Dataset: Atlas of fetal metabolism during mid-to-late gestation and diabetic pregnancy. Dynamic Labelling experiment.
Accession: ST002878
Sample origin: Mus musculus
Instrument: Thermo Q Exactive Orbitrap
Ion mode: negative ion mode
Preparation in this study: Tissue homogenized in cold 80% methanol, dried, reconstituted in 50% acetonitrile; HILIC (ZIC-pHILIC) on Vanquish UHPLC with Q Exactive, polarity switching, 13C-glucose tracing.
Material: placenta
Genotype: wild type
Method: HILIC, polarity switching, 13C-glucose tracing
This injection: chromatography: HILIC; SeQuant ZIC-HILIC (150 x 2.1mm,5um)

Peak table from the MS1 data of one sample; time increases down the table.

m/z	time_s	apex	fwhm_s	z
336.8676	618	5.7e4	13	-
269.9419	618	5.2e4	20	-
238.8999	618	4.9e4	13	-
665.0665	618	4.9e4	20	-
224.9053	618	4.3e4	13	-
392.9223	618	3.3e4	10	-
120.9364	618	3.2e4	20	-
236.9106	618	2.8e4	17	-
116.9815	618	2.7e4	37	-
174.9072	618	1.7e4	20	-
332.0297	618	1.5e4	14	-
183.1014	618	1.3e4	323	-
353.0033	621	2.1e5	16	-
282.9523	621	1.9e5	16	-
98.9629	621	1.5e5	23	-
97.9581	621	1.4e5	23	-
308.0472	621	1.2e5	23	-
218.9433	621	1.2e5	23	-
169.9838	621	1.0e5	16	-
218.9042	621	1.0e5	13	-
293.5332	621	9.9e4	16	-
96.9615	621	9.6e4	20	-
254.9029	621	8.5e4	20	-
238.8904	621	7.6e4	13	-
463.9650	621	7.4e4	20	-
134.9146	621	6.2e4	23	-
232.8822	621	6.2e4	13	-
267.9519	621	5.7e4	10	-
744.0816	621	4.7e4	16	-
96.9545	621	4.7e4	20	-
236.8922	621	4.6e4	20	-
278.9103	621	4.2e4	20	-
989.3174	621	4.0e4	23	-
371.5370	621	3.2e4	13	-
296.9208	621	2.9e4	16	-
217.9469	621	2.9e4	16	-
374.8980	621	2.7e4	20	-
873.0264	621	2.2e4	16	-
452.8747	621	2.1e4	16	-
218.9115	621	2.0e4	40	-
137.0230	621	1.6e4	170	-
244.9515	625	2.2e5	16	-
138.9693	625	2.0e5	23	-
351.0557	625	1.6e5	20	-
156.9349	625	1.1e5	16	-
148.9631	625	9.9e4	13	-
243.0172	625	3.7e4	16	-
476.0700	625	3.6e4	26	-
546.0740	625	2.6e4	16	-
179.0337	625	2.5e4	30	-
281.2478	625	1.9e4	281	-
84.0077	625	1.7e4	204	-
155.1064	625	1.5e4	127	-
226.9407	628	2.2e5	16	-
829.0602	628	2.1e5	20	1
194.9355	628	1.8e5	23	-
304.0600	628	1.7e5	16	-
78.7913	628	1.6e5	13	-
322.9287	628	1.5e5	16	-
807.0776	628	1.3e5	16	-
667.0629	628	1.1e5	19	1
649.0983	628	1.0e5	23	1
356.3862	628	1.0e5	16	2
966.2015	628	8.9e4	13	2
175.9357	628	6.6e4	20	-
348.9015	628	6.4e4	23	-
977.1944	628	6.1e4	13	-
296.0626	628	5.8e4	16	-
851.0424	628	5.6e4	16	-
822.2300	628	5.6e4	19	1
152.7868	628	5.3e4	16	-
78.7901	628	4.6e4	16	-
747.0674	628	4.4e4	16	-
920.1974	628	4.4e4	13	-
78.9028	628	3.1e4	13	-
769.0493	628	3.0e4	16	-
404.0424	628	2.8e4	16	-
365.0347	628	2.8e4	13	-
81.2338	628	2.7e4	13	-
715.1161	628	2.2e4	13	-
158.9235	628	2.1e4	36	-
307.0791	628	1.8e4	13	-
343.0659	628	1.7e4	44	-
99.9244	628	1.5e4	34	-
180.0654	628	1.1e4	40	-
753.0753	631	1.5e5	23	1
611.0908	631	1.4e5	16	-
330.8911	631	1.4e5	16	-
338.0477	631	1.3e5	16	-
124.0059	631	1.2e5	23	-
254.9105	631	1.1e5	16	-
253.9134	631	1.1e5	16	-
611.1010	631	1.1e5	16	-
96.9622	631	9.3e4	16	-
602.9086	631	8.8e4	16	-
291.0825	631	5.5e4	16	-
297.0818	631	5.5e4	16	-
610.1109	631	5.3e4	13	-
156.9255	631	5.1e4	20	-
270.9248	631	5.0e4	26	-
611.0757	631	4.5e4	13	-
809.0743	631	3.1e4	13	-
780.0772	631	2.7e4	13	-
288.9583	631	2.7e4	23	-
611.0609	631	2.6e4	20	-
176.9403	631	2.6e4	26	-
312.8809	631	2.6e4	13	-
942.1792	631	2.4e4	16	-
164.0704	631	2.0e4	83	-
520.9154	631	1.9e4	19	-
196.0272	631	1.8e4	13	-
504.9419	634	2.2e5	23	1
478.0857	634	6.2e4	13	-
775.0591	634	4.1e4	23	-
542.9268	634	3.7e4	19	-
815.0771	634	2.7e4	19	-
113.0342	634	2.7e4	23	-
282.0280	634	2.5e4	13	-
237.0984	634	2.4e4	17	-
171.0760	634	2.0e4	53	-
844.2130	634	1.8e4	16	-
247.0563	638	2.0e5	13	-
395.0864	638	1.7e5	17	-
229.0456	638	1.4e5	13	-
677.0883	638	1.3e5	13	1
275.0167	638	1.3e5	17	-
526.9234	638	7.3e4	13	-
128.0703	638	7.2e4	17	-
187.1441	638	6.4e4	13	-
254.9903	638	5.2e4	20	-
671.0801	638	4.8e4	16	-
693.0631	638	3.6e4	20	-
362.0495	638	2.2e4	23	-
154.9641	638	1.8e4	23	-
336.0149	641	2.0e5	20	-
191.0079	641	1.6e5	26	-
463.9974	641	1.1e5	13	-
773.1954	641	6.2e4	26	-
357.9968	641	5.4e4	16	-
485.9795	641	4.0e4	10	-
111.0026	641	3.5e4	13	-
260.9094	641	3.3e4	99	-
199.1326	641	1.3e4	36	-
97.0281	641	1.2e4	123	-
155.0700	641	1.2e4	270	-
625.1841	644	5.8e4	16	-
661.1252	644	3.8e4	13	-
111.0105	644	3.6e4	23	-
408.8896	644	1.5e4	90	-
114.9567	644	1.5e4	280	-
269.2115	644	1.5e4	59	-
206.9665	644	1.5e4	36	-
147.0285	648	2.0e5	29	-
371.9730	648	2.0e5	23	-
78.9576	648	2.0e5	13	-
290.9668	648	1.4e5	16	-
427.0089	648	1.1e5	13	-
217.0151	648	1.0e5	19	-
310.9775	648	8.8e4	19	-
332.9594	648	8.1e4	19	-
450.9467	648	7.5e4	23	1
169.0104	648	7.2e4	16	-
662.1202	648	6.2e4	16	-
319.5654	648	5.3e4	16	-
250.9567	648	5.2e4	16	-
274.9753	648	5.1e4	16	-
424.0883	648	5.1e4	16	-
228.9744	648	5.0e4	16	-
448.9913	648	4.8e4	13	-
230.9854	648	4.5e4	16	-
189.1234	648	4.5e4	16	-
310.9650	648	4.4e4	16	-
118.9501	648	4.3e4	80	-
394.9516	648	3.7e4	16	-
354.9412	648	3.6e4	16	-
621.0355	648	3.6e4	16	-
340.9464	648	3.2e4	16	-
250.9857	648	3.2e4	23	-
232.9876	648	3.1e4	16	-
454.9179	648	2.9e4	16	-
150.9997	648	2.8e4	16	-
148.9819	648	2.6e4	16	-
312.9481	648	2.6e4	13	-
211.0002	648	2.3e4	13	-
476.8997	648	1.9e4	13	-
449.9503	648	1.9e4	13	-
402.0438	648	1.8e4	19	-
601.9343	648	1.6e4	13	-
205.1586	648	1.6e4	290	-
332.9492	648	1.5e4	13	-
122.9055	648	1.4e4	63	-
191.0255	651	2.2e5	23	-
130.9972	651	1.2e5	23	-
503.9575	651	1.1e5	20	-
191.0301	651	1.0e5	26	-
191.0042	651	5.5e4	13	-
184.9535	651	4.4e4	20	-
818.0774	651	4.2e4	13	-
525.9393	651	4.0e4	20	-
402.0099	651	4.0e4	20	-
